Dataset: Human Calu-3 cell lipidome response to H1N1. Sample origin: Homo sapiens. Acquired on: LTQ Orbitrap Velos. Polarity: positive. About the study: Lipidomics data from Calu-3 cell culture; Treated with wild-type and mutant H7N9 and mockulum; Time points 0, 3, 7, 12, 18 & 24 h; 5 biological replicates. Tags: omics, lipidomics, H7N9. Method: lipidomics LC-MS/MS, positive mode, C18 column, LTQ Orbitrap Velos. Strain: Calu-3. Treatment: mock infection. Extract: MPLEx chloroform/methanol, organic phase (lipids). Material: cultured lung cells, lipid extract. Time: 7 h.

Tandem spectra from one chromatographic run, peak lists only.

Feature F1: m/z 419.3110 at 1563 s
strong (>30%): 149.0213 117.0686
medium (5-30%): 385.8259 371.7141 320.9767 311.7832 294.9562 210.0980 164.9180 129.9489 123.1156 91.0528

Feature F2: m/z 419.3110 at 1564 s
strong (>30%): 401.2933 293.1378 275.0882 127.0674
medium (5-30%): 402.3541 363.2839 361.2596 359.1594 307.2621 297.2626 265.2590 221.1309 148.9143 85.0884
weak (<5%): 410.9867 391.2722 387.8468 383.2900 373.2582 347.1910 337.2136 331.0817 321.3855 247.1360 210.9628 195.1441 180.9996

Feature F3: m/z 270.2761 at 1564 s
strong (>30%): 270.2757
medium (5-30%): 239.9158 229.9205 158.1519
weak (<5%): 230.9258 211.9097 181.0308 179.0328

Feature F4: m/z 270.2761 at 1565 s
strong (>30%): 253.1497 252.1843
medium (5-30%): 238.2679 237.2791 235.2062 234.1689 229.2371 228.1466 226.1270 224.2528 212.1836 203.2274 198.2179
weak (<5%): 225.1892 213.2213 211.0920 209.2447 200.0988 196.2299 187.0457 164.1554 159.1750 158.0968 140.1700 128.1100 124.1338

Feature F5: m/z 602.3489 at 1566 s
strong (>30%): 602.3479
medium (5-30%): 384.1846 219.1714 166.0202
weak (<5%): 241.1531 211.0936

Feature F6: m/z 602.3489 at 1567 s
strong (>30%): 384.1769
medium (5-30%): 241.0901 219.1642 165.9615

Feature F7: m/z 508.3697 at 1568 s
strong (>30%): 508.3711
medium (5-30%): 490.3479 240.0901 180.9970
weak (<5%): 497.2953 492.3669 491.3132 476.3887 466.3311 464.3560 463.2164 450.8463 449.2986 448.1667 445.3507 424.0914 422.8083 421.2052 415.7688 367.2470 327.2816 184.0559 125.0708 104.1396

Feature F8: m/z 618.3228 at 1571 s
strong (>30%): 600.4081 559.5214 530.3076
medium (5-30%): 576.3919 575.3506 573.5396 562.2911 560.4666 558.3544 546.4612 544.4933 531.3336 498.7050 472.1421 459.3704 442.1726 427.6587 424.0269 401.4571 400.3447 380.3930 354.3588 334.0329 312.7018 305.3353 294.2763 290.2762 261.1927

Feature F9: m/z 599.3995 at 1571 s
strong (>30%): 221.1776 220.1746 219.1712
weak (<5%): 425.3205 133.0830

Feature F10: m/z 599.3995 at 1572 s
strong (>30%): 582.4794 221.1208 220.1560 219.0937
medium (5-30%): 581.6809 543.3763 526.4047
weak (<5%): 580.6760 555.4688 541.4401 540.3369 525.4851 470.4360 452.4383 275.0531

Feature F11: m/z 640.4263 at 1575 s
strong (>30%): 584.2408
medium (5-30%): 614.7619 608.9146 583.2395 582.2346 578.4955 528.1818 527.1780 475.2201 395.0018 326.9907 297.2761 283.2632 283.0731 220.0305 185.0750 184.0690 98.0955 92.9605

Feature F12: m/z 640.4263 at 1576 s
strong (>30%): 584.2500
medium (5-30%): 623.3785 622.3476 608.5727 583.3184 582.6302 519.2813 422.2468 413.3820 380.4058
weak (<5%): 612.5060 604.5423 596.0289 595.2505 579.0735 577.2807 555.4924 552.4377 520.4690 511.3758 507.6045 481.1730 458.2157 427.4676 399.2177 356.2919 272.2523 219.2307

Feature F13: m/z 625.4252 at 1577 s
strong (>30%): 607.4096 566.5815 565.5207 407.2780 406.3293
medium (5-30%): 616.7015 608.6312 581.0995 578.5458 577.4074 568.5432 567.4014 562.0402 543.1886 541.1676 512.5255 480.0745 475.2924 443.4387 410.4804 383.2033 367.3684 341.1964 339.3377 289.2307 269.2953 222.2682 219.1727

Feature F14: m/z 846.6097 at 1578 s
strong (>30%): 828.4435 661.7372
medium (5-30%): 829.3352 810.7585 802.5967 787.3835 786.2885 783.4305 759.5348 749.6271
weak (<5%): 808.4376 804.0938 785.2848 772.4910 731.7137 711.6266 705.5341 690.5297 674.3483 660.5671 652.3947 628.1777 564.0966 562.5214 482.9071 475.0080 465.1272 183.9622

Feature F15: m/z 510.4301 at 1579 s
strong (>30%): 104.1058
medium (5-30%): 184.0709 133.0843 124.9983
weak (<5%): 105.1091

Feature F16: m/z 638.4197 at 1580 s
strong (>30%): 583.2391 527.1780
medium (5-30%): 582.2341 526.1770 395.0849 393.0804
weak (<5%): 498.0745 498.0435 377.2151 310.1226 304.1182 186.0318 181.1990 178.9945 111.1409 105.9703

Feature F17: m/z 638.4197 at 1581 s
strong (>30%): 583.2905
medium (5-30%): 582.2697
weak (<5%): 621.5034 579.4373 527.2678

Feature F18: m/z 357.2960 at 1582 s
strong (>30%): 316.8540 265.2491 247.2387 135.1151 121.0998 115.0375
medium (5-30%): 339.2852 339.2304 326.8490 301.1171 296.2910 287.0023 267.9642 227.9222 177.1608 167.0827 165.1615 163.1457 153.1267 149.1306 133.0467 123.1154 111.1154 109.0998 107.0841 97.0999 95.0842 93.0685

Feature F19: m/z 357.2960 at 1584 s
strong (>30%): 339.2892 283.2227 265.2774 245.0795 133.0632 115.0419
medium (5-30%): 301.0718 298.2173 257.2692 247.2455 227.1393
weak (<5%): 321.2743 309.2116 297.0767 296.1440 295.1725 268.0284 199.0829 185.1894 154.9562 151.1180 143.1357 137.0030 80.0689

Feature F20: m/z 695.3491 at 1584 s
strong (>30%): 184.0706
medium (5-30%): 671.4152 597.4825 506.3447 493.7856 438.2179 271.7067 185.0741 174.0754 141.0471 114.1087 111.9658 103.8531

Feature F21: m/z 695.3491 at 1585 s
strong (>30%): 686.3575 677.3362 660.5498 651.8696 639.2617 637.3868 632.3980 597.5424 563.4728 506.4589 442.5067
medium (5-30%): 678.2620 676.5064 673.7692 665.3615 649.3726 636.5357 635.2879 621.3724 618.3276 610.3220 601.5098 571.4352 505.0837 439.2465 438.3083 282.2329 184.0538

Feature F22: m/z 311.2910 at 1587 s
strong (>30%): 293.2661
medium (5-30%): 294.2215 275.2416 267.1295 255.1879 253.1602 235.2770 233.1373 215.1450 213.2613 207.1460 205.2194 191.1933 163.1611 125.1140 121.0015
weak (<5%): 251.3078 228.1215 226.1794 199.1154 197.1910 195.1085 167.2090 165.1312 135.1154 127.1283 123.0992 95.0959

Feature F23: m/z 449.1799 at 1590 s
strong (>30%): 393.0984 242.9488
medium (5-30%): 431.2792 419.1937 417.1005 285.0946 229.0924 146.9791
weak (<5%): 361.1376 197.0098

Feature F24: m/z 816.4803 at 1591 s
strong (>30%): 798.7013
medium (5-30%): 799.5479 780.5216 757.6537 756.5747 631.6104 184.0168
weak (<5%): 784.1740 773.5590 771.3185 755.8224 732.3348 731.5942 718.5870 699.5131 695.2915 693.7257 675.4552 606.4692 511.5068 478.1667

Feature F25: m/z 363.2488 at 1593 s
strong (>30%): 223.1456 211.1455 209.1297 195.1140 157.0990 149.0215
medium (5-30%): 313.2852 270.3033 269.2995 251.1757 251.0444 250.1683 237.1598 197.1296 186.1253 183.1146 171.1146 159.1138 155.0824 137.1311 135.1156 123.1157 121.1000 119.0833 109.0999 95.0845 92.0564 91.0532

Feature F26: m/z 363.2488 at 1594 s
strong (>30%): 247.0651 99.0414
medium (5-30%): 345.2397 265.0671 223.0731 149.0135
weak (<5%): 346.3201 319.2216 307.2072 305.2291 302.9525 167.0658

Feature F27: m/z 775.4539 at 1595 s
strong (>30%): 757.5946 184.0498
medium (5-30%): 739.8500 732.5441 731.6487 721.3743 719.3583 717.6066 716.5345 698.5938 676.6200 672.2891 587.5941 557.1232 540.5730 535.5422 513.1767 510.3584 495.5377 493.1458 307.1257 211.1596 185.0652
weak (<5%): 745.9004 715.1058 671.5557 634.6073 623.4125

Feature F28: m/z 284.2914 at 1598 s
strong (>30%): 267.2682 266.1992
medium (5-30%): 256.2673 249.2992 248.3133 242.1465 238.2660 228.2183 224.2530 213.1388 184.1175 178.1182 168.0361 143.1732 137.0219 134.0840 125.0286 85.0955 73.9778
weak (<5%): 257.0049 227.2688 222.9363 221.2579 210.0318 167.1677 154.1841 153.0308 121.0988

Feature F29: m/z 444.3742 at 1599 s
strong (>30%): 427.3003 426.3180
medium (5-30%): 416.0188 401.9622 399.3302 387.1604 384.3390 381.3156 373.2934 371.2521 356.1368 341.2153 339.3179 325.2479 321.0993 313.3438 311.7786 311.0478 302.1885 300.2636 295.1974 263.1291 227.1479 209.2046 185.0324 175.1483 146.0638 116.9305

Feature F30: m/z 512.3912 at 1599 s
strong (>30%): 512.3904 105.1090 104.1058
medium (5-30%): 185.0743 184.0708
weak (<5%): 186.0749 124.9982 106.1094

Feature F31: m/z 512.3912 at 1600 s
strong (>30%): 495.4172 494.3505 434.2856 106.0987 105.1189
medium (5-30%): 503.6991 484.7273 476.4326 469.2375 467.6982 457.2056 456.5118 454.1757 453.4084 452.3234 451.6965 449.3750 435.4775 427.0498 416.3182 407.4254 327.2219 326.3115 313.3151 186.0401 184.0519 104.1395
weak (<5%): 329.7189

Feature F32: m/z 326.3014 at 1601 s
strong (>30%): 88.0486
medium (5-30%): 309.0204 308.2278 268.1316 267.1370 266.0596 239.2149 183.0793
weak (<5%): 318.3666 298.2599 290.2729 284.1694 281.9704 263.0357 253.1927 252.0532 251.1594 238.1887 226.1631 221.1690 214.1776 179.1094 175.1000 137.0496

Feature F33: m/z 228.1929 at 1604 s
strong (>30%): 211.1089 193.1046 175.0854
medium (5-30%): 210.1542
weak (<5%): 151.1464

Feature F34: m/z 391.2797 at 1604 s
strong (>30%): 373.3885 299.2345 166.9875 149.0220
medium (5-30%): 355.1815 333.2126 307.3272 281.3108 279.1930 131.0435 115.1355 113.0102
weak (<5%): 348.0269 343.3383 331.1481 315.2387 313.2532 282.7419 275.3103 265.1278 261.2095 255.2668 251.0714 243.2456 215.0767 195.0883 133.0453 123.1308

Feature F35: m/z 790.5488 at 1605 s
strong (>30%): 605.6113
medium (5-30%): 773.3352 772.3171 747.6124 731.5079 730.4568 692.5914
weak (<5%): 734.1602 732.4901 728.4763 705.5110 703.5363 687.2340 686.5341 670.7256 629.0554 622.6227 610.4545 595.4678 591.3319 551.5338 534.3630 530.0817 524.2362 518.0798 265.1797 183.8909 164.0150

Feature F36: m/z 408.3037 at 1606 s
strong (>30%): 390.2252 362.3923 278.3032 266.1730 250.1258 249.1499 222.1447 221.2351
medium (5-30%): 406.3128 391.1818 376.2994 349.1546 348.0572 344.3155 323.0175 320.3344 308.1706 302.3027 294.3085 288.1069 279.1057 248.1795 220.2563 209.0861 207.1382 205.1711 204.1405 140.0444

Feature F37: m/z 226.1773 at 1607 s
strong (>30%): 209.1935 208.1163 191.1679
medium (5-30%): 173.1454 163.1572
weak (<5%): 198.2426

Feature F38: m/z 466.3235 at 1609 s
strong (>30%): 312.3222 294.3121
medium (5-30%): 466.3226 448.3130 392.2877
weak (<5%): 155.0086

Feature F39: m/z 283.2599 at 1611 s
strong (>30%): 266.2231 265.1756
medium (5-30%): 255.2155 248.2503 247.2066 227.2064 213.2227 211.2620 199.1534 185.1422 143.0745 133.1038 95.0192
weak (<5%): 266.8805 222.9987 221.1332 183.1465 177.0674 139.1258 128.1175 123.0948 113.1374

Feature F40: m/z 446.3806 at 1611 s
strong (>30%): 423.9801 391.1059 346.2326 259.0090 176.9902 144.0881 133.0840 105.0684 105.0322 100.0840 91.0525
medium (5-30%): 323.2604 308.9139 264.0739 215.1361 116.1495

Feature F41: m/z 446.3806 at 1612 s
strong (>30%): 430.2032 429.2620 428.3538 411.2455 391.2665
medium (5-30%): 419.1288 413.0692 412.4574 403.3501 389.1532 387.2570 386.2869 384.4235 383.2558 372.2810 370.3096 336.3672 318.3883 308.2917 297.2571 273.2915 271.7750 254.2425 236.1910 223.0469 221.1866 218.9602 177.1125

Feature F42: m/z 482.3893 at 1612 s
strong (>30%): 104.1058
medium (5-30%): 341.3003 184.0709 133.0843
weak (<5%): 283.1711

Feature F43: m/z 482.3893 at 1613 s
strong (>30%): 465.4424 464.3658
medium (5-30%): 473.8315 466.3542 447.8361 438.3695 424.1468 422.2706 421.4143 419.4238 408.6891 283.1706 277.0247
weak (<5%): 440.0555 437.2417 436.0285 433.8590 423.1033 410.3130 397.3724 385.4046 379.0261 369.4493 361.2730 338.7616 318.1166 184.1131 171.0041

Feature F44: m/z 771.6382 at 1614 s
strong (>30%): 754.6970 754.0121 712.6410 184.0771
medium (5-30%): 760.3539 727.7678 725.3251 715.3461 711.3555 686.4476 684.5386 674.5482 669.4203 665.7832 641.3020 630.6696 622.4451 620.2668 612.5391 587.3564 564.8965 554.3336 527.5231 515.1901 504.4271 405.3015 366.4247 265.2111

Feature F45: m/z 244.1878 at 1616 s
strong (>30%): 227.0836
medium (5-30%): 226.1431 216.2336 209.1289 198.1387 181.1094
weak (<5%): 191.1866 163.1203

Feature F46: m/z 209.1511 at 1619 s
strong (>30%): 191.1103 173.1673
medium (5-30%): 192.1976 167.1831 163.1374 153.0910 149.0728 147.1794
weak (<5%): 181.1734 166.2132 164.0636 151.1378 133.1315 131.1630 124.9959 111.1261 95.1163

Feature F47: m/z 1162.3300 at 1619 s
strong (>30%): 602.0283
medium (5-30%): 601.0302 600.0248 570.0013 524.0449 438.0125 395.8620
weak (<5%): 836.5867 826.6859 746.2753 634.5909 547.9448 456.9458 335.8904 263.1289 154.9241

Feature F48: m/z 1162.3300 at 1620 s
strong (>30%): 658.1604 602.0876
medium (5-30%): 1079.4164 658.9346 657.2953 656.5610 601.1418 600.0920 523.9730
weak (<5%): 1152.9884 1130.9900 1078.4769 1077.7546 1063.6741 570.0708

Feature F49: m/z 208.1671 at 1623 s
strong (>30%): 191.0815
medium (5-30%): 180.1696 173.1452
weak (<5%): 149.1469

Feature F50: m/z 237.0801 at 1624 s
strong (>30%): 195.0336 116.9667
medium (5-30%): 237.0806 134.9769
weak (<5%): 152.9872

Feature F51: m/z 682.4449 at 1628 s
strong (>30%): 637.3323 581.2728
medium (5-30%): 525.2095 353.1829 177.1098 133.0843
weak (<5%): 184.0704
